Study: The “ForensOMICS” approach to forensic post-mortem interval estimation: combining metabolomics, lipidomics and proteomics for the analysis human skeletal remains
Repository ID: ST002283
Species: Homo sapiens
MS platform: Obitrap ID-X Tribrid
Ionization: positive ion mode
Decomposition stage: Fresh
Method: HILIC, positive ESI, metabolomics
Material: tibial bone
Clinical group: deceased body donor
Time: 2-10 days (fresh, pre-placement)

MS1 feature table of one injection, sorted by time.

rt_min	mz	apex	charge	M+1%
9.11	778.0435	5.3e4	2	48
9.11	309.1525	5.0e4	-	-
9.11	141.0766	4.6e4	-	-
9.11	286.1753	4.4e4	-	-
9.12	117.1382	1.8e5	-	-
9.14	324.1633	6.5e4	-	-
9.14	421.2166	5.8e4	-	-
9.14	371.2278	4.5e4	-	-
9.15	239.1108	6.1e4	-	-
9.15	319.2078	5.1e4	-	-
9.16	681.4924	2.9e5	-	-
9.16	160.0340	2.8e5	-	-
9.16	615.4533	2.6e5	1	34
9.16	725.5189	2.4e5	2	83
9.16	476.3056	2.1e5	-	-
9.16	747.5319	2.1e5	-	-
9.16	293.1576	2.1e5	1	11
9.16	593.9421	1.8e5	-	-
9.16	769.5446	1.7e5	2	99
9.16	370.2082	1.7e5	-	-
9.16	645.4640	1.7e5	2	77
9.16	380.1902	1.7e5	-	-
9.16	549.4144	1.7e5	-	-
9.16	492.2532	1.6e5	-	-
9.16	182.0894	1.5e5	-	-
9.16	271.1757	1.5e5	-	-
9.16	601.4378	1.5e5	-	-
9.16	623.4509	1.4e5	-	-
9.16	711.5030	1.3e5	1	48
9.16	704.5088	1.3e5	-	-
9.16	791.5577	1.2e5	2	153
9.16	689.9915	1.2e5	-	-
9.16	557.4115	1.1e5	-	-
9.16	505.3887	1.1e5	-	-
9.16	336.1633	1.1e5	-	-
9.16	696.4356	1.0e5	-	-
9.16	296.0084	1.0e5	-	-
9.16	835.5837	9.1e4	2	88
9.16	879.6095	8.6e4	-	-
9.16	364.1950	8.5e4	-	-
9.16	279.1331	8.4e4	-	-
9.16	756.0308	8.4e4	2	75
9.16	518.2686	8.4e4	-	-
9.16	350.1793	8.3e4	-	-
9.16	552.3507	8.1e4	-	-
9.16	621.3907	7.8e4	-	-
9.16	992.7427	7.5e4	1	54
9.16	775.4815	7.5e4	-	-
9.16	643.4043	7.2e4	-	-
9.16	491.2582	7.0e4	-	-
9.16	433.2829	6.9e4	-	-
9.16	822.0701	6.7e4	-	-
9.16	304.2990	6.7e4	-	-
9.16	709.4434	6.6e4	2	86
9.16	753.4691	6.4e4	-	-
9.16	281.1002	6.3e4	-	-
9.16	508.3245	6.2e4	-	-
9.16	435.2318	6.0e4	-	-
9.16	640.5338	5.8e4	-	-
9.16	533.7164	5.8e4	-	-
9.16	539.0478	5.7e4	-	-
9.16	819.5086	5.7e4	-	-
9.16	553.7243	5.5e4	-	-
9.16	577.3648	5.5e4	-	-
9.16	335.1685	5.5e4	-	-
9.16	535.2474	5.5e4	-	-
9.16	814.5736	5.4e4	-	-
9.16	555.3522	5.4e4	-	-
9.16	728.5859	5.3e4	-	-
9.16	609.3862	5.2e4	-	-
9.16	477.2425	5.2e4	-	-
9.16	599.3785	5.2e4	2	74
9.16	844.0837	5.1e4	-	-
9.16	350.9618	4.9e4	-	-
9.16	493.9836	4.9e4	-	-
9.16	499.9706	4.9e4	-	-
9.16	389.2571	4.9e4	-	-
9.16	464.1530	4.8e4	-	-
9.16	608.3388	4.8e4	-	-
9.16	567.3602	4.7e4	-	-
9.16	312.1156	4.7e4	-	-
9.16	705.0095	4.6e4	-	-
9.16	949.7195	4.5e4	-	-
9.16	398.2391	4.5e4	-	-
9.16	358.2073	4.4e4	-	-
9.16	482.4039	4.2e4	-	-
9.16	920.6842	4.2e4	-	-
9.16	526.4298	4.2e4	-	-
9.16	611.3859	4.1e4	-	-
9.16	309.1316	4.0e4	-	-
9.16	569.3129	4.0e4	-	-
9.16	759.3379	4.0e4	-	-
9.17	243.1444	1.9e5	1	13
9.17	426.1978	1.8e5	1	19
9.17	173.4625	6.4e4	-	-
9.17	607.0934	5.1e4	3	97
9.19	343.1969	9.7e4	-	-
9.19	504.2531	4.9e4	-	-
9.19	520.2837	4.8e4	-	-
9.20	130.0858	2.2e5	1	6
